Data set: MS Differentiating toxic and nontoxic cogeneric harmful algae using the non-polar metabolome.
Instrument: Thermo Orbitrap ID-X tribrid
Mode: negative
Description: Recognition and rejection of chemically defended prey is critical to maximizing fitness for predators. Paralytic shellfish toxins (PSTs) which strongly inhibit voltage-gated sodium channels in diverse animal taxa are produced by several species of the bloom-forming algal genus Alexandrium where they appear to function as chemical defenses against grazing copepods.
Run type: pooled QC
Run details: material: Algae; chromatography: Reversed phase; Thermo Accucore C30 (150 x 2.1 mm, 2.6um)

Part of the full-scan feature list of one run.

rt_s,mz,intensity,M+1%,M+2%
169,734.483,1.9e5,-,-
169,780.473,1.9e5,53,-
169,800.533,1.7e5,-,-
169,789.181,1.6e5,-,-
169,565.520,1.4e5,-,-
169,847.521,1.4e5,-,-
169,636.529,1.3e5,-,-
169,667.421,1.2e5,-,-
169,656.466,1.2e5,-,-
169,1265.982,1.2e5,-,-
169,293.176,1.0e5,-,-
169,765.589,9.5e4,-,-
169,779.604,9.4e4,-,-
169,839.459,8.9e4,-,-
169,639.520,8.7e4,-,-
170,961.605,3.6e5,54,-
170,481.427,3.1e5,-,-
170,715.418,3.1e5,57,-
170,683.474,2.0e5,39,-
170,833.509,2.0e5,-,-
170,509.459,1.6e5,-,-
170,634.468,1.1e5,-,-
170,791.179,1.0e5,-,-
170,609.473,1.0e5,-,-
170,602.445,1.0e5,-,-
170,733.490,9.8e4,-,-
170,591.499,9.3e4,-,-
170,566.523,8.7e4,-,-
170,649.505,8.7e4,-,-
170,1771.033,2.6e5,-,-
170,967.666,1.9e5,-,-
170,735.448,1.9e5,-,-
170,881.575,1.5e5,-,-
170,667.396,1.5e5,-,-
170,825.471,1.4e5,80,-
170,595.530,1.0e5,-,-
170,820.475,9.6e4,-,-
170,744.454,8.6e4,-,-
171,883.474,4.5e5,-,-
171,968.669,1.9e5,43,-
171,765.486,1.7e5,-,-
171,533.459,1.4e5,-,-
171,1356.912,1.4e5,103,-
171,641.417,1.0e5,-,-
171,757.465,8.7e4,-,-
171,931.689,2.2e5,67,-
171,727.454,2.0e5,-,-
171,756.527,9.6e4,-,-
172,993.536,5.7e5,-,-
172,830.470,5.5e5,51,-
172,1916.125,4.7e5,-,-
172,788.486,2.0e5,-,-
172,1073.558,1.5e5,-,-
172,1161.588,1.1e5,-,-
172,1726.042,5.2e5,90,46
172,957.559,4.4e5,53,26
172,767.474,2.8e5,58,-
172,173.436,2.6e5,-,-
172,820.123,1.7e5,-,-
172,806.916,1.5e5,-,-
172,868.485,1.5e5,-,-
172,767.462,1.3e5,-,-
172,762.516,1.3e5,-,-
172,795.599,9.1e4,-,-
172,826.375,8.5e4,-,-
173,173.435,3.3e5,-,-
173,861.483,2.9e5,84,-
173,505.333,1.6e5,-,-
173,459.327,1.6e5,-,-
173,1851.126,1.0e5,-,-
173,682.490,5.5e5,52,-
173,747.485,4.4e5,-,-
173,994.540,4.2e5,46,31
173,839.564,3.7e5,73,-
173,1917.129,3.3e5,97,78
173,680.511,2.7e5,44,-
173,761.488,2.4e5,-,-
173,563.431,2.1e5,-,-
173,957.539,1.6e5,-,-
173,911.586,1.6e5,78,-
173,680.474,1.4e5,-,-
173,724.501,1.4e5,-,-
173,925.463,1.4e5,-,-
173,1535.956,1.2e5,-,-
174,580.339,3.4e5,-,-
174,521.459,3.0e5,38,-
174,806.452,2.7e5,-,-
174,703.456,2.5e5,44,-
174,610.513,1.9e5,-,-
174,1117.543,1.8e5,74,-
174,566.486,1.8e5,-,-
174,833.484,1.2e5,-,-
174,443.248,1.1e5,-,-
175,165.041,3.3e5,-,-
175,637.541,2.5e5,-,-
175,807.192,2.1e5,-,-
175,950.600,2.0e5,-,-
175,387.097,1.8e5,-,-
175,664.451,1.2e5,-,-
175,591.499,1.2e5,-,-
175,677.572,1.1e5,-,-
175,596.497,1.0e5,-,-
175,705.567,1.0e5,-,-
175,723.484,4.8e5,49,-
175,539.469,4.7e5,43,-
175,637.386,4.2e5,59,-
175,1027.564,4.0e5,65,-
175,748.488,2.0e5,47,-
175,313.079,1.9e5,-,-
175,667.552,1.8e5,-,-
175,621.510,1.7e5,38,-
175,563.504,1.5e5,-,-
175,695.546,1.1e5,-,-
175,240.060,1.1e5,-,-
175,1721.022,8.9e4,-,-
175,735.615,8.7e4,-,-
175,737.594,8.6e4,-,-
176,787.467,2.6e5,61,-
176,223.029,2.6e5,-,-
176,722.472,1.7e5,-,-
176,487.395,1.7e5,-,-
176,493.427,1.6e5,-,-
176,611.525,1.4e5,-,-
176,678.495,1.2e5,-,-
176,623.489,1.2e5,-,-
176,669.437,1.2e5,-,-
176,495.406,1.1e5,-,-
176,463.416,1.1e5,-,-
176,639.520,9.9e4,-,-
176,787.518,9.7e4,-,-
176,887.499,9.3e4,-,-
176,667.479,9.3e4,-,-
176,655.413,8.8e4,-,-
176,898.626,5.1e5,68,-
176,679.396,1.3e5,-,-
176,616.461,1.2e5,-,-
176,927.533,1.0e5,-,-
177,711.423,3.7e5,38,12
177,1047.552,1.7e5,49,-
177,1002.689,1.6e5,55,-
177,732.467,1.6e5,53,-
177,772.491,9.4e4,-,-
177,823.569,4.5e5,49,19
177,867.559,2.1e5,62,-
177,691.479,1.4e5,-,-
177,481.363,1.4e5,-,-
177,878.591,1.4e5,-,-
177,895.590,1.4e5,-,-
177,291.008,1.4e5,-,-
177,403.346,1.4e5,-,-
177,527.353,1.3e5,-,-
177,654.450,1.1e5,-,-
177,689.500,1.1e5,-,-
177,903.473,1.1e5,-,-
177,894.551,9.7e4,59,-
177,437.023,9.4e4,-,-
177,159.975,8.6e4,-,-
178,806.564,4.4e5,54,-
178,579.499,3.2e5,44,-
178,462.359,2.9e5,30,-
178,884.486,1.9e5,-,-
178,778.457,1.9e5,39,-
178,623.452,1.9e5,-,-
178,770.542,1.3e5,-,-
178,764.532,1.2e5,-,-
178,781.752,1.2e5,-,-
178,749.451,9.1e4,-,-
178,853.579,5.7e5,52,12
178,769.465,4.2e5,44,-
178,1255.670,2.9e5,68,-
178,664.479,2.6e5,51,-
178,705.429,2.2e5,38,51
178,577.483,1.6e5,53,-
178,467.448,1.5e5,-,-
178,667.396,1.3e5,-,-
178,926.600,1.0e5,-,-
178,794.486,9.4e4,-,-
179,665.417,5.0e5,43,-
179,814.548,2.6e5,67,-
179,827.496,2.3e5,55,-
179,565.447,2.2e5,28,-
179,1609.991,1.5e5,132,-
179,497.422,1.0e5,-,-
179,409.369,8.6e4,-,-
180,695.510,2.7e5,59,74
180,668.511,2.7e5,54,-
180,618.458,2.6e5,46,-
180,856.485,2.1e5,45,-
180,686.477,1.3e5,-,-
180,327.233,8.9e4,-,-
180,696.505,4.0e5,51,-
180,465.396,4.0e5,38,-
180,567.499,3.6e5,44,-
180,793.490,1.6e5,-,-
180,828.518,1.2e5,-,-
180,636.529,8.9e4,-,-
180,705.472,8.8e4,-,-
181,1732.012,5.2e5,123,64
181,1631.981,4.3e5,106,-
181,170.833,1.9e5,-,-
181,835.501,1.9e5,65,-
181,346.177,1.5e5,-,-
181,168.836,1.5e5,-,-
181,679.588,1.3e5,-,-
181,1824.079,1.2e5,155,-
181,953.214,1.1e5,66,-
181,608.534,8.7e4,-,-
181,898.573,8.6e4,-,-
181,741.495,2.4e5,48,-
181,539.506,9.8e4,-,-
181,651.484,8.7e4,-,-
182,851.495,4.3e5,53,-
182,940.513,3.1e5,51,-
182,1531.950,2.2e5,86,54
182,967.665,1.8e5,52,-
182,172.830,1.1e5,-,-
182,865.491,1.1e5,-,-
182,383.353,2.7e5,33,-
182,1005.502,1.5e5,51,-
182,1771.113,1.4e5,115,68
183,1212.917,1.2e5,-,-
183,1044.604,8.7e4,70,-
183,805.440,1.2e5,-,-
183,821.493,1.2e5,53,-
183,683.474,1.0e5,65,-
184,837.585,3.2e5,51,-
184,308.998,1.3e5,-,-
184,437.023,8.8e4,-,-
185,764.436,3.6e5,37,31
185,505.333,3.4e5,41,-
185,781.478,2.6e5,47,-
185,802.548,2.2e5,60,-
185,931.689,2.0e5,63,-
185,883.483,1.6e5,-,-
185,897.570,1.3e5,-,-
185,405.017,1.2e5,-,-
185,305.023,1.0e5,-,-
185,1265.983,8.9e4,-,-
185,704.495,3.2e5,39,-
185,568.502,1.8e5,-,-
185,668.466,1.5e5,-,-
185,480.451,1.4e5,-,-
185,814.530,9.3e4,-,-
185,250.995,9.2e4,-,-
186,673.468,1.9e5,-,-
186,702.472,1.7e5,43,-
186,725.439,1.6e5,-,-
186,159.975,9.7e4,-,-
186,502.355,8.7e4,-,-
186,383.189,5.5e5,19,-
186,669.404,4.6e5,32,-
186,651.557,2.2e5,-,-
186,855.595,1.6e5,80,-
186,791.511,1.3e5,65,-
186,648.484,1.2e5,-,-
186,751.610,1.1e5,-,-
186,641.463,1.1e5,-,-
186,969.524,9.6e4,-,-
186,672.497,8.8e4,-,-
186,469.030,8.8e4,-,-
187,1673.099,5.0e5,107,53
187,858.501,4.7e5,44,23
187,1543.056,3.7e5,84,59
187,760.454,3.3e5,62,-
187,663.448,2.7e5,41,-
187,896.517,2.4e5,39,-
187,795.506,1.6e5,-,-
187,283.265,1.5e5,-,-
187,861.513,1.5e5,-,-
187,703.456,1.4e5,-,-
187,481.463,1.4e5,-,-
187,691.470,1.2e5,-,-
187,679.552,1.2e5,-,-
187,515.016,1.1e5,-,-
187,1613.010,1.1e5,-,-
187,605.397,1.0e5,-,-
187,729.516,1.0e5,-,-
187,767.478,9.9e4,-,-
187,213.015,9.7e4,-,-
187,419.032,9.6e4,-,-
187,749.594,8.7e4,-,-
187,788.486,3.6e5,-,-
187,863.200,3.0e5,70,43
187,669.452,2.8e5,32,-
187,259.002,1.5e5,-,-
187,355.019,1.2e5,-,-
187,1253.774,1.1e5,89,-
187,941.505,9.5e4,-,-
188,740.458,1.8e5,-,-
188,1707.016,9.9e4,-,-
188,750.514,8.6e4,-,-
188,840.568,2.1e5,-,-
188,662.446,1.8e5,-,-
188,763.389,1.2e5,-,-
188,1031.596,1.2e5,-,-
188,729.470,1.0e5,-,-
188,944.572,8.7e4,-,-
189,593.405,4.9e5,34,24
189,939.530,4.6e5,67,28
189,741.471,3.9e5,37,-
189,768.527,2.5e5,66,-
189,549.490,1.6e5,47,-
189,693.567,1.3e5,-,-
189,920.648,1.0e5,-,-
189,1559.981,5.1e5,101,49
189,615.463,4.4e5,53,-
189,1055.595,1.8e5,83,35
189,574.414,1.7e5,-,-
189,696.542,1.7e5,41,-
189,791.501,1.2e5,-,-
189,495.370,1.2e5,-,-
189,345.104,1.1e5,-,-
189,715.479,1.0e5,-,-
189,1131.667,9.3e4,72,-
189,647.453,8.7e4,51,-
190,199.805,5.0e5,-,-
190,769.464,4.1e5,47,-
190,741.495,3.3e5,57,-
190,397.369,2.4e5,-,-
190,170.833,2.2e5,-,-
190,686.477,2.0e5,32,-
190,641.478,2.0e5,45,-
190,231.932,1.7e5,-,-
190,879.503,1.5e5,68,-
190,201.802,1.3e5,-,-
190,619.530,1.2e5,-,-
190,652.560,1.1e5,-,-
190,409.311,1.1e5,-,-
190,665.572,1.1e5,-,-
190,674.472,9.9e4,-,-
190,723.578,9.6e4,-,-
190,607.567,9.5e4,-,-
190,1253.825,9.1e4,-,-
191,831.455,4.8e5,44,11
191,479.448,4.1e5,-,-
191,766.547,3.8e5,58,-
191,1527.943,3.3e5,88,52
191,453.395,2.5e5,35,-
191,692.421,2.0e5,-,-
191,168.836,1.5e5,-,-
191,493.427,1.5e5,42,-
191,411.384,1.5e5,-,-
191,950.529,1.4e5,-,-
191,680.510,1.4e5,-,-
191,728.459,1.3e5,-,-
191,691.588,1.2e5,-,-
191,423.384,1.1e5,-,-
191,666.576,1.0e5,-,-
191,911.585,9.9e4,-,-
191,551.506,9.6e4,-,-
191,733.574,9.5e4,-,-
191,507.443,9.5e4,-,-
191,663.557,9.3e4,-,-
191,666.495,5.7e5,61,-
191,439.380,4.2e5,24,-
191,665.463,3.8e5,34,-
191,839.564,3.7e5,-,-
191,1535.981,3.4e5,94,34
191,711.505,3.2e5,32,-
191,807.483,1.9e5,45,-
191,955.564,1.8e5,48,-
191,481.427,1.5e5,-,-
191,887.532,1.5e5,53,-
191,511.438,9.6e4,-,-
191,600.430,9.4e4,-,-
192,223.028,3.4e5,-,-
192,1143.633,2.4e5,68,24
192,981.580,1.9e5,63,-
192,605.551,8.8e4,-,-
192,885.498,4.0e5,52,-
192,240.060,2.5e5,-,-
192,479.411,2.1e5,32,-
192,485.433,1.0e5,-,-
192,858.573,9.5e4,-,-
193,1635.064,2.5e5,86,62
193,165.041,2.0e5,-,-
193,314.078,1.4e5,-,-
193,315.075,9.5e4,-,-
193,772.558,8.6e4,-,-
193,1689.109,3.6e5,89,59
193,765.480,2.8e5,-,-
193,691.479,1.7e5,-,-
193,1915.197,1.6e5,124,90
193,945.203,1.4e5,61,56
193,931.688,8.6e4,-,-
194,459.327,1.2e5,-,-
194,856.561,1.2e5,56,-
194,984.582,5.1e5,57,27
194,906.567,2.6e5,76,-
194,565.520,2.1e5,-,-
194,788.486,1.7e5,-,-
194,731.558,1.2e5,47,-
196,818.496,2.5e5,46,-
196,753.471,1.5e5,39,-
196,644.474,2.0e5,29,-
197,806.536,3.2e5,56,32
197,791.487,2.2e5,44,-
197,1639.094,2.0e5,118,56
197,756.542,1.4e5,46,-
197,691.455,1.1e5,54,-
